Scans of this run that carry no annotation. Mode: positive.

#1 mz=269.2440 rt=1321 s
strong, 20-100%: [219.1710,237.1855]
medium, 5-20%: [251.1825]
weak, 0-5%: [171.1834,233.2460]

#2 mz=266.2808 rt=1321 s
strong, 20-100%: [204.9846,207.1780,224.1940,248.1926,249.0997]
medium, 5-20%: [112.0778,126.0254,135.0709,151.8532,157.0681,195.1094,206.0164,210.0736,221.2637,223.1407,234.0739,236.2481,238.0419]

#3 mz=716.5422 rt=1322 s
strong, 20-100%: [133.0841,177.1094]
medium, 5-20%: [97.0999,117.0894,131.0682,184.0706,356.0987]
weak, 0-5%: [111.1153,221.1353,276.1339]

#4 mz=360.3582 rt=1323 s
strong, 20-100%: [119.0839,240.2650,360.3575]
weak, 0-5%: [242.2806]

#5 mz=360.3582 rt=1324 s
strong, 20-100%: [240.2177,360.3630]
medium, 5-20%: [119.0492,242.2361]

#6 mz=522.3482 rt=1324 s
strong, 20-100%: [104.1057,184.0705]
medium, 5-20%: [504.3370,522.3473]

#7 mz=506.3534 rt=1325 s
strong, 20-100%: [104.1056,506.3527]
medium, 5-20%: [181.0233,184.0705,240.0958]
weak, 0-5%: [124.9980,365.2998,447.2691]

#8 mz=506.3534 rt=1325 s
strong, 20-100%: [240.0352,365.2435,488.2965]
medium, 5-20%: [104.0617,180.9610,183.9779,447.3358]
weak, 0-5%: [199.0188,489.2389]

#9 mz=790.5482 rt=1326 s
strong, 20-100%: [605.6239,731.4573,772.5411,773.6704]
medium, 5-20%: [184.1632,309.2119,446.4338,584.3552,591.3963,644.1163,682.7152,733.1074,747.5714]
weak, 0-5%: [221.1914,349.3337,490.3859,642.1320,666.5133]

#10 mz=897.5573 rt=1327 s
strong, 20-100%: [266.2800,274.9522,292.9626,299.9833,317.9945,330.9779,484.1978,515.1948,540.2260,571.2191]
medium, 5-20%: [236.9388,261.9691,284.2910,348.9870,460.2627,497.1852,509.2289,553.2126]

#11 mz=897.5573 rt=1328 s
strong, 20-100%: [460.2554,583.4183,614.3704,836.5870,854.6504]
medium, 5-20%: [540.3275,571.3231,582.7450,805.7317,879.6466,880.8538]
weak, 0-5%: [429.4832,522.2477,615.1528,700.5754,743.5846,804.9895,875.1476]

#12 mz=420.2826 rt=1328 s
strong, 20-100%: [171.1494,266.2605,267.2904,403.3003]
medium, 5-20%: [402.3478]

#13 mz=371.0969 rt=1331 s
strong, 20-100%: [116.9664,195.0331,285.0056,355.0649]
medium, 5-20%: [266.9953,268.9461,310.9917]
weak, 0-5%: [329.0030]

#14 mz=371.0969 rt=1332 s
strong, 20-100%: [355.0137]
medium, 5-20%: [329.0040]
weak, 0-5%: [195.0187,353.1096]

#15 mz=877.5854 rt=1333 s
strong, 20-100%: [439.3242,440.3757,562.3263,803.5255,819.7021,820.6940,833.5204,834.4269,859.5001,860.5137]
medium, 5-20%: [438.1524,460.4146,593.2386,635.7651,664.3253,773.5914,790.2173,818.6199]

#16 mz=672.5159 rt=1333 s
strong, 20-100%: [133.0840,177.1094,489.3476]
medium, 5-20%: [97.0998,117.0893]
weak, 0-5%: [111.1152,131.0685,146.9795,613.3364,614.0444]

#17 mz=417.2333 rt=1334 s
strong, 20-100%: [117.0682,176.9896,417.2318]
medium, 5-20%: [91.0531,120.9644,147.1146,228.9988,283.2588,284.2621,337.2665]
weak, 0-5%: [105.0319,399.2212]

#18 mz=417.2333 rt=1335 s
strong, 20-100%: [176.9921,207.1547,223.1065,279.1835,283.3246,399.3525]
medium, 5-20%: [193.1056,209.1466,211.1696,297.2917,339.2223,354.9785,357.1515,359.0892,361.1449,381.3039,400.3169,408.0213]

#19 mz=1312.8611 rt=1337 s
strong, 20-100%: [914.5081,1027.2946,1225.7777,1251.1731,1290.7533]
medium, 5-20%: [680.1763,819.5399,875.1031,917.4392,943.4297,992.5209,1028.9519,1198.0195,1248.7866,1253.3798,1257.9210,1296.3844]
weak, 0-5%: [1049.5056]

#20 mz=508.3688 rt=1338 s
strong, 20-100%: [104.1105,421.3450,490.3619]
medium, 5-20%: [184.0032,367.3447,431.3275,449.3722]
weak, 0-5%: [181.0384,240.1279,241.1581,448.4479,491.5353,499.8319]

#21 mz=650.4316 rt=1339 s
strong, 20-100%: [183.9582,633.4641]
medium, 5-20%: [307.2555]
weak, 0-5%: [632.3964]

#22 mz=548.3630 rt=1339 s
strong, 20-100%: [104.1057,184.0705]
medium, 5-20%: [461.2572,530.3528,548.3625]

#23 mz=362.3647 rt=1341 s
strong, 20-100%: [362.3642]
medium, 5-20%: [119.0839,120.0872,241.2684]
weak, 0-5%: [121.0904,240.2652,242.2715,243.2843,244.2873]

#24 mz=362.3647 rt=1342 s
strong, 20-100%: [119.0949,120.0863,121.0569,240.3009,344.2838,345.2654]
medium, 5-20%: [117.1268,221.9961,302.1451,303.2117,304.1798,307.1852,321.0665,326.0794,334.3551]
weak, 0-5%: [232.1243,233.2110,270.2683]

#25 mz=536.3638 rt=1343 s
strong, 20-100%: [104.1057,184.0706,536.3636]
medium, 5-20%: [281.0471,299.0574,518.3527]
weak, 0-5%: [149.0427,173.0783,415.0309,493.2840]

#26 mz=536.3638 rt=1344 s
strong, 20-100%: [518.3921]
medium, 5-20%: [183.9735,364.2467,503.0995,519.1799]
weak, 0-5%: [281.1014,475.2523,476.3079]

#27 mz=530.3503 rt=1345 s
strong, 20-100%: [104.1057,471.2772]
medium, 5-20%: [530.3508]

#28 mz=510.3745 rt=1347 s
strong, 20-100%: [104.1057,105.1089,184.0706,510.3758]
medium, 5-20%: [185.0741]
weak, 0-5%: [106.1092,124.9982,186.0749]

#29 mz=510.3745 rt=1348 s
strong, 20-100%: [338.3045,492.3800,493.4141]
medium, 5-20%: [104.1280,105.1277,183.9811,450.4479,504.3982]
weak, 0-5%: [451.4532,454.9776,501.2139]

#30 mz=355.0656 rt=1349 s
strong, 20-100%: [266.9547,337.2657]
medium, 5-20%: [175.1359,263.2704,281.2096,296.3694,338.2318,339.1212]
weak, 0-5%: [199.0427,245.2406,255.1491,265.3105,285.0438,299.2159,327.7990,333.2887]

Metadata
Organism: Homo sapiens
Mass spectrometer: LTQ Orbitrap Velos
Study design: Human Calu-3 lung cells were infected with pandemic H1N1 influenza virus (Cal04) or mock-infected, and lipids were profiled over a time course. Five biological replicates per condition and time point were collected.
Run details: method: lipidomics LC-MS/MS, positive mode, C18 column, LTQ Orbitrap Velos; material: cultured lung cells, lipid extract; extract: MPLEx chloroform/methanol, organic phase (lipids); treatment: mock infection; strain: Calu-3; time: 0 h
Title: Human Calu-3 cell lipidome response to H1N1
